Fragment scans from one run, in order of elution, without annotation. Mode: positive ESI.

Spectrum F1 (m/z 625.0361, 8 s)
#mz|Relative intensity
477.990|425
540.007|1157
622.029|10000
623.032|1841

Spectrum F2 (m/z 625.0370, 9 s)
#mz|Relative intensity
477.990|474
540.007|1149
558.017|401
622.028|10000
623.032|1843

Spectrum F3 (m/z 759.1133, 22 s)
#mz|Relative intensity
121.065|3318
138.092|1550
622.029|10000
623.031|1434

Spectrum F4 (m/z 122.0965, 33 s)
#mz|Relative intensity
77.039|5664
79.053|3054
80.055|403
95.049|2168
102.046|454
103.054|8311
104.057|1038
105.045|1637
105.070|10000
106.072|1323

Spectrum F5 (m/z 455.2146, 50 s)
#mz|Relative intensity
116.070|1011
132.064|681
166.048|418
167.088|418
195.077|8921
196.080|1411
223.071|10000
224.073|1053
237.118|464
294.144|681

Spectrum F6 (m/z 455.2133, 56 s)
#mz|Relative intensity
116.071|1032
133.076|436
149.072|510
195.077|8750
196.081|1118
223.071|10000
224.076|1338
232.145|813
294.144|1014
322.136|534

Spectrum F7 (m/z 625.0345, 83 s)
#mz|Relative intensity
477.988|477
540.006|1224
558.017|425
622.029|10000
623.032|1769

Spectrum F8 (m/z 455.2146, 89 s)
#mz|Relative intensity
86.096|545
116.070|1959
122.060|470
195.077|10000
196.082|823
223.072|9482
224.075|2064
232.147|748
276.137|470
322.137|765

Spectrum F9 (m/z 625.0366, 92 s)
#mz|Relative intensity
477.990|449
540.006|1179
622.029|10000
623.032|1772

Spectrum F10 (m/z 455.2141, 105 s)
#mz|Relative intensity
116.071|1504
166.052|551
195.077|8350
196.077|1497
223.071|10000
224.075|2356
232.143|551
294.145|1312
322.142|920

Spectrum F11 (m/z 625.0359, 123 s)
#mz|Relative intensity
477.990|438
540.007|1133
622.029|10000
623.032|1801

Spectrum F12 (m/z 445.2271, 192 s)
#mz|Relative intensity
86.096|493
184.090|5508
185.097|3113
186.100|448
188.107|860
201.117|773
202.123|1499
216.139|10000
217.143|1768
342.162|881
401.239|2190
402.240|617

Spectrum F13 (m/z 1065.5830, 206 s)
#mz|Relative intensity
86.058|512
173.092|1721
227.173|525
386.201|638
415.193|545
523.210|778
742.366|2133
839.413|10000
840.419|3376
841.408|1548
842.433|778
1063.563|505
1065.581|2871

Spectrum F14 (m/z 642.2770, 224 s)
#mz|Relative intensity
86.093|422
120.082|413
129.105|448
136.076|1362
153.057|505
159.094|451
167.071|2834
177.054|400
181.049|10000
182.055|794
201.123|400
205.098|400
209.081|1626
503.165|984
579.365|505
602.023|677
606.253|413

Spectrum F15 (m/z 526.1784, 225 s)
#mz|Relative intensity
120.082|452
387.183|1110
405.195|1181
485.150|5732
486.159|1265
487.159|612
503.160|10000
504.166|2072
505.163|1301
521.173|463

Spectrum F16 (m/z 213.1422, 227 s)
#mz|Relative intensity
95.005|1874
100.021|427
111.036|4639
113.017|3445
114.020|414
127.033|1858
129.048|10000
130.050|583
131.028|1516
145.044|2908
177.088|492
179.099|1323
195.094|453
195.132|2576
197.113|583
213.142|2135

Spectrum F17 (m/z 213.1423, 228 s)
#mz|Relative intensity
77.005|678
95.006|1847
111.037|3865
113.016|3804
127.033|2495
129.048|10000
130.049|850
131.028|856
145.043|2717
177.083|410
179.100|1058
195.132|762
197.113|490
213.141|1082

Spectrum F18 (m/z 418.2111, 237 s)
#mz|Relative intensity
235.125|1499
249.139|537
294.137|10000
295.139|2646

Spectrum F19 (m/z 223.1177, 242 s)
#mz|Relative intensity
102.055|532
124.005|572
125.016|636
126.025|1814
127.032|1635
145.087|933
146.060|999
159.067|1020
160.076|546
170.076|1290
171.079|403
173.083|1199
174.091|10000
175.095|1653
185.099|888
186.098|445
187.099|1093
188.107|2769
202.123|9087
203.126|1194
205.055|728
220.081|695

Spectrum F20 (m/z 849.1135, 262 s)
#mz|Relative intensity
126.021|533
129.103|600
271.062|5098
272.060|726
309.006|1547
321.258|665
327.020|1853
345.030|3220
363.041|2871
429.260|492
461.229|468
464.216|558
464.284|10000
465.286|4143
466.288|1481
579.061|6523
580.060|1738
581.065|779
597.072|5596
598.079|2644

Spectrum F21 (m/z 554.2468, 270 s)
#mz|Relative intensity
107.083|599
148.005|905
229.158|447
518.233|552
536.235|1157
537.234|436
538.256|505
551.356|857
552.371|557
554.246|10000

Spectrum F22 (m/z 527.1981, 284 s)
#mz|Relative intensity
147.118|504
254.955|481
355.263|515
393.211|4175
394.216|758
411.169|498
411.221|10000
412.226|1849
413.301|492
415.213|565
429.234|5356
430.237|860
447.245|2444
465.250|1877
491.176|571
509.188|2212
525.344|504
527.197|5566

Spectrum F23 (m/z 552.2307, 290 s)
#mz|Relative intensity
201.164|671
215.181|1056
355.259|829
393.210|637
395.227|6851
396.227|1470
411.222|869
412.225|666
413.237|8472
414.241|3523
429.238|745
431.248|4070
432.255|1075
465.258|794
491.174|651
493.195|10000
494.196|2303
495.196|933
511.202|7466
512.208|1716
529.199|770
549.336|1135

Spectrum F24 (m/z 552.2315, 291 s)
#mz|Relative intensity
147.119|614
301.153|648
337.242|609
356.266|884
393.216|1065
395.227|6362
396.221|823
408.292|699
411.219|1611
413.236|10000
414.246|2057
431.249|3323
432.256|1454
491.179|750
493.194|8525
494.200|884
495.192|659
505.289|851
511.206|6001
512.210|1340
529.222|715
549.343|727

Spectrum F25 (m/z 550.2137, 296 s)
#mz|Relative intensity
411.223|3201
412.220|1003
429.230|3450
430.235|589
447.243|8652
448.251|1753
465.251|410
509.190|4958
510.194|1639
511.190|571
527.199|10000
528.205|2734
529.199|1130
530.188|436
545.210|2219
546.207|885
547.221|846
547.318|519

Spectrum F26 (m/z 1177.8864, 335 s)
#mz|Relative intensity
339.269|586
357.280|10000
358.283|2598
375.290|2651
376.293|717

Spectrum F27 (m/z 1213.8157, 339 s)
#mz|Relative intensity
429.241|453
435.249|611
819.508|10000
820.512|7896
821.520|4512
822.525|1740
823.527|845
825.524|602
837.517|515

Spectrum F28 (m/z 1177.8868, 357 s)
#mz|Relative intensity
339.269|811
357.280|10000
358.283|3545
359.286|445
375.290|2559
376.294|693
767.582|444
785.593|2212
786.596|1188

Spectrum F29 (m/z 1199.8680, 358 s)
#mz|Relative intensity
415.283|10000
416.286|2666
417.289|454
433.294|1620
434.296|413
807.575|2008
808.578|1103

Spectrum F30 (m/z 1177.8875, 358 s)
#mz|Relative intensity
339.269|1133
357.280|10000
358.283|4631
359.287|589
375.290|3022
376.294|813
767.582|485
785.593|2378
786.597|1304

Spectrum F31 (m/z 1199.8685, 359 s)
#mz|Relative intensity
413.267|909
415.283|10000
416.287|2705
417.289|409
433.294|1646
434.297|417
807.574|1954
808.578|1064

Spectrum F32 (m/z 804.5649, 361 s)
#mz|Relative intensity
339.270|412
355.263|624
356.268|493
357.280|6768
358.283|1871
373.274|544
375.290|498
408.311|546
409.315|469
410.325|457
413.267|6133
414.270|1486
415.283|10000
416.286|1797
433.293|1622
608.418|691
608.921|550

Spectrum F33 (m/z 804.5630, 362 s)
#mz|Relative intensity
355.264|806
356.268|513
357.280|3015
358.283|1001
373.274|561
408.312|536
409.316|441
413.267|10000
414.270|2466
415.282|6763
416.286|1151
433.293|947

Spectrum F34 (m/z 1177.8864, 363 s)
#mz|Relative intensity
339.271|727
357.280|10000
358.284|2720
375.289|1396
785.590|774
786.594|496

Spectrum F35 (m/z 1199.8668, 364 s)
#mz|Relative intensity
413.267|4192
414.270|1234
415.283|10000
416.287|2859
417.286|792
433.292|1857
807.570|1501
808.588|660

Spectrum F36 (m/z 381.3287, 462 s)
#mz|Relative intensity
111.037|1704
113.014|347
127.032|507
129.048|1304
131.026|480
145.044|1744
164.932|203
347.290|512
363.321|851
364.322|573
365.297|507
366.309|248
381.330|10000

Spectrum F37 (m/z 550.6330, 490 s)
#mz|Relative intensity
140.063|820
148.059|577
170.044|703
285.007|549
299.064|688
550.629|10000

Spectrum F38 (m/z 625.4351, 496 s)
#mz|Relative intensity
540.006|1113
622.029|10000
623.032|2590

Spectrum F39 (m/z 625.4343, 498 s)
#mz|Relative intensity
477.992|457
540.007|1131
558.015|417
622.029|10000
623.032|2485

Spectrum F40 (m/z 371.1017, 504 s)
#mz|Relative intensity
73.046|2170
77.004|882
91.056|1276
131.090|1047
149.046|1504
169.031|1097
200.152|844
266.998|6299
268.002|1744
268.982|3770
281.053|3408
282.051|1066
283.035|927
285.009|10000
286.012|3027
287.008|1294
299.065|3921
300.061|1041
301.059|1675
324.325|908
355.066|964
368.418|1403

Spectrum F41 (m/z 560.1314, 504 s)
#mz|Relative intensity
223.065|1377
224.065|977
225.059|1630
226.053|1040
227.039|431
228.044|459
283.054|431
286.008|411
287.011|827
288.014|490
299.059|839
300.065|1107
301.062|1056
302.063|570
356.072|1270
357.062|1195
358.066|2322
359.068|621
363.168|396
374.103|364
375.092|396
560.133|10000

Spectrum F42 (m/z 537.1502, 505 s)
#mz|Relative intensity
73.047|1309
207.034|1617
223.064|6631
224.066|1301
225.044|4897
267.000|3152
268.994|882
281.051|2532
285.009|6177
286.011|1768
287.009|1104
299.063|4963
300.058|1022
355.069|10000
356.070|4277
357.068|3030
359.028|897
363.175|1538
371.101|2119
372.100|922
373.092|1014
497.281|1445

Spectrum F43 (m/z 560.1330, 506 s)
#mz|Relative intensity
140.068|656
148.059|501
223.064|501
224.063|1093
225.061|1118
226.061|987
227.042|907
228.049|626
282.056|736
286.007|646
287.007|907
288.014|696
300.063|1042
301.061|1172
302.057|1012
356.071|1237
357.066|1729
358.068|2605
359.064|726
363.169|726
373.100|541
560.130|10000

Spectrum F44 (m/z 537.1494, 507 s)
#mz|Relative intensity
167.055|981
207.034|1044
223.064|5708
224.062|1138
225.045|4402
256.264|1086
266.996|2445
281.050|1495
282.280|1123
285.010|6489
286.006|1678
287.009|1086
299.061|6084
300.067|1091
301.060|1160
307.115|892
355.069|10000
356.070|4028
357.064|1227
359.279|1160
363.174|1888
371.099|923

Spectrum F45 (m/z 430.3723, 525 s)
#mz|Relative intensity
100.074|405
118.087|1111
140.977|580
157.001|435
158.990|706
164.985|461
178.999|646
194.997|771
197.014|486
198.994|580
213.009|1001
214.983|571
283.091|526
411.279|551
430.372|10000

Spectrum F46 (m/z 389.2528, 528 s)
#mz|Relative intensity
173.142|562
185.127|538
203.138|754
206.123|668
212.150|785
221.147|989
225.046|698
233.143|915
242.142|1131
341.266|1212
359.283|1687
368.284|2268
368.782|754
387.235|2336
389.250|10000

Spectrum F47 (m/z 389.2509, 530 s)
#mz|Relative intensity
133.008|701
185.131|517
194.128|660
203.138|1599
215.130|1279
221.151|2130
224.138|551
233.141|1041
242.149|1342
341.268|953
350.271|1361
350.772|545
359.282|1008
359.779|742
368.286|1606
368.783|599
387.237|2417
389.250|10000

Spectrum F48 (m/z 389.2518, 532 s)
#mz|Relative intensity
179.113|523
185.130|699
191.148|618
203.136|781
206.126|727
212.144|1862
215.126|999
221.149|1298
224.135|1576
242.146|870
251.156|625
317.124|584
331.142|611
341.269|781
350.279|1161
359.280|1644
360.286|856
368.290|2092
368.781|1311
387.233|3574
389.251|10000

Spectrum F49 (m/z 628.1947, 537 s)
#mz|Relative intensity
137.010|618
149.045|553
223.064|4736
224.066|1100
225.044|2263
267.000|1362
281.052|1514
285.010|3208
297.081|524
299.062|4211
300.063|1265
301.062|816
341.021|743
355.070|10000
356.070|3691
357.069|1846
359.029|2010
371.100|2181
372.102|998
429.091|914
430.088|699
625.042|573

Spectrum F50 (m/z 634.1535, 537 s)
#mz|Relative intensity
73.047|506
223.066|912
224.067|900
225.062|940
283.261|910
285.012|541
286.012|743
287.007|516
299.061|855
300.065|581
301.061|1075
311.298|965
355.070|761
356.071|1448
357.068|2630
358.068|1892
359.063|960
361.025|778
373.102|703
374.099|524
431.090|501
634.149|10000

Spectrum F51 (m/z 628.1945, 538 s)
#mz|Relative intensity
73.046|988
149.045|886
167.056|628
223.064|6030
224.065|1443
225.045|2876
266.999|1434
281.051|2000
285.010|3733
286.010|870
299.062|5049
300.063|1431
301.062|696
341.018|1153
355.070|10000
356.071|3582
357.069|2299
359.028|2206
360.027|845
371.099|1732
372.103|832
429.089|801

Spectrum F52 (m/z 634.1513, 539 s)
#mz|Relative intensity
223.065|1186
224.067|549
225.061|1210
226.042|463
226.063|469
283.264|549
287.010|717
288.007|559
299.065|566
300.066|920
301.061|1057
302.059|803
311.294|932
355.068|922
356.071|1553
357.068|2887
358.068|1862
359.066|682
361.024|657
373.100|723
374.104|715
634.151|10000

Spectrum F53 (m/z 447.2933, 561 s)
#mz|Relative intensity
150.046|468
445.277|1805
447.294|10000

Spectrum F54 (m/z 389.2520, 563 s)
#mz|Relative intensity
149.022|396
387.235|1584
389.251|10000

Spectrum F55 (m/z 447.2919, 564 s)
#mz|Relative intensity
140.068|613
445.278|1808
447.290|10000

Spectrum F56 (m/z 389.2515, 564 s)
#mz|Relative intensity
118.086|562
149.024|789
270.889|403
387.235|2087
389.251|10000

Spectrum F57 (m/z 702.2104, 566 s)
#mz|Relative intensity
118.087|1334
223.063|4688
224.067|1310
225.043|2053
281.049|1164
283.053|960
285.011|1978
286.007|979
297.081|1650
299.063|4734
300.062|1240
341.020|1764
355.070|10000
356.070|4314
357.067|2507
359.028|5537
360.029|1660
361.026|941
371.099|3203
429.088|3628
430.089|975
445.117|1604

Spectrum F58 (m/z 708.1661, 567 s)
#mz|Relative intensity
118.086|313
140.068|419
167.058|256
223.065|407
224.066|340
225.049|364
285.013|273
286.009|426
299.068|524
301.065|419
355.072|873
356.073|703
357.065|749
358.065|591
359.025|318
361.020|321
371.101|345
372.101|266
373.098|256
431.085|409
432.086|409
708.170|10000

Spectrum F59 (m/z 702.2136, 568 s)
#mz|Relative intensity
149.046|879
167.055|919
223.064|4045
224.066|740
225.045|2410
266.999|1205
281.050|1617
285.011|2842
297.083|1188
299.062|4287
300.063|1256
341.019|1703
355.070|10000
356.072|2639
357.068|2062
359.029|4270
360.030|995
361.026|916
371.101|2981
372.102|1092
429.089|2076
430.089|887

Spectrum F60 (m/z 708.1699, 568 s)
#mz|Relative intensity
140.069|379
168.058|256
223.060|541
224.060|396
225.042|385
281.051|282
299.061|421
300.062|513
301.066|538
343.017|339
355.071|592
356.068|739
357.068|1283
358.068|510
359.026|289
359.060|366
360.032|381
361.026|863
362.026|289
373.100|393
432.091|379
708.169|10000

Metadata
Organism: Acinonyx jubatus
Acquired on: maXis
Preparation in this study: Dried stool extracted with 50% methanol, homogenized, centrifuged; UHPLC Kinetex C18 with water/acetonitrile 0.1% formic acid gradient; maXis Q-TOF, positive ESI, data-dependent MS/MS.
Health: healthy
Material: feces
Treatment: Special Beef diet
Study: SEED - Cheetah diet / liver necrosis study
